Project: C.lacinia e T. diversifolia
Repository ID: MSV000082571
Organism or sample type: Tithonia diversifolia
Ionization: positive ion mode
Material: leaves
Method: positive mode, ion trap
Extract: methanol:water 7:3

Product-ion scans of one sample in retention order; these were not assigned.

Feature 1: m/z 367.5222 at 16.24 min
|| mz || RA ||
|| 159.184 || 0.15 ||
|| 173.185 || 0.13 ||
|| 183.183 || 0.24 ||
|| 187.216 || 0.13 ||
|| 201.218 || 0.31 ||
|| 211.196 || 0.24 ||
|| 219.240 || 0.21 ||
|| 229.202 || 0.98 ||
|| 247.223 || 0.76 ||
|| 265.206 || 1.00 ||

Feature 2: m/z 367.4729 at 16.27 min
|| mz || RA ||
|| 157.147 || 0.12 ||
|| 159.165 || 0.18 ||
|| 183.115 || 0.20 ||
|| 187.180 || 0.13 ||
|| 205.220 || 0.10 ||
|| 211.198 || 0.13 ||
|| 219.234 || 0.27 ||
|| 229.196 || 0.95 ||
|| 247.203 || 0.88 ||
|| 265.219 || 1.00 ||

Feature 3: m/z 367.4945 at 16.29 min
|| mz || RA ||
|| 157.153 || 0.09 ||
|| 169.148 || 0.10 ||
|| 183.217 || 0.26 ||
|| 187.175 || 0.10 ||
|| 201.230 || 0.29 ||
|| 211.155 || 0.07 ||
|| 219.272 || 0.19 ||
|| 229.198 || 1.00 ||
|| 247.181 || 0.55 ||
|| 265.202 || 0.78 ||

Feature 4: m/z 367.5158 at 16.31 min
|| mz || RA ||
|| 119.101 || 0.10 ||
|| 173.180 || 0.07 ||
|| 183.214 || 0.18 ||
|| 201.182 || 0.23 ||
|| 211.153 || 0.17 ||
|| 219.243 || 0.35 ||
|| 229.165 || 1.00 ||
|| 230.273 || 0.09 ||
|| 247.229 || 0.84 ||
|| 265.206 || 0.80 ||

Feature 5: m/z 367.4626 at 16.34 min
|| mz || RA ||
|| 145.164 || 0.08 ||
|| 183.178 || 0.30 ||
|| 187.147 || 0.15 ||
|| 201.173 || 0.30 ||
|| 211.137 || 0.07 ||
|| 219.205 || 0.19 ||
|| 229.185 || 1.00 ||
|| 247.180 || 0.67 ||
|| 265.210 || 0.67 ||
|| 283.174 || 0.12 ||

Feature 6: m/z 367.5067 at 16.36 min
|| mz || RA ||
|| 157.188 || 0.06 ||
|| 173.182 || 0.11 ||
|| 201.214 || 0.35 ||
|| 203.262 || 0.06 ||
|| 211.240 || 0.13 ||
|| 219.236 || 0.13 ||
|| 229.176 || 1.00 ||
|| 247.202 || 0.58 ||
|| 265.223 || 0.57 ||
|| 298.367 || 0.06 ||

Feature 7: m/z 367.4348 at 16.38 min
|| mz || RA ||
|| 147.187 || 0.12 ||
|| 155.149 || 0.08 ||
|| 159.204 || 0.13 ||
|| 183.232 || 0.24 ||
|| 201.223 || 0.47 ||
|| 211.205 || 0.11 ||
|| 219.193 || 0.23 ||
|| 229.195 || 1.00 ||
|| 247.225 || 0.71 ||
|| 265.205 || 0.67 ||

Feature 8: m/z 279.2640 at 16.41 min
|| mz || RA ||
|| 149.108 || 0.46 ||
|| 167.098 || 0.07 ||
|| 190.961 || 0.05 ||
|| 201.124 || 0.25 ||
|| 205.141 || 0.31 ||
|| 219.093 || 1.00 ||

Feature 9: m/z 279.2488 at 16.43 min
|| mz || RA ||
|| 149.131 || 0.88 ||
|| 167.148 || 0.05 ||
|| 187.242 || 0.04 ||
|| 201.157 || 0.22 ||
|| 205.092 || 0.22 ||
|| 219.153 || 1.00 ||
|| 243.212 || 0.05 ||

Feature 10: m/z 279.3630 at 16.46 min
|| mz || RA ||
|| 149.125 || 0.56 ||
|| 201.099 || 0.23 ||
|| 205.090 || 0.38 ||
|| 219.130 || 1.00 ||
|| 261.274 || 0.07 ||
|| 262.023 || 0.06 ||

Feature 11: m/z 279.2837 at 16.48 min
|| mz || RA ||
|| 149.089 || 0.45 ||
|| 201.196 || 0.38 ||
|| 205.108 || 0.25 ||
|| 219.141 || 1.00 ||
|| 221.148 || 0.05 ||
|| 233.211 || 0.08 ||
|| 261.271 || 0.09 ||

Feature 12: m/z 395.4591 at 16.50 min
|| mz || RA ||
|| 173.133 || 0.23 ||
|| 181.169 || 0.26 ||
|| 197.186 || 0.56 ||
|| 199.185 || 0.21 ||
|| 201.186 || 0.24 ||
|| 215.169 || 0.89 ||
|| 225.171 || 0.37 ||
|| 243.187 || 1.00 ||
|| 261.202 || 0.88 ||
|| 275.197 || 0.53 ||
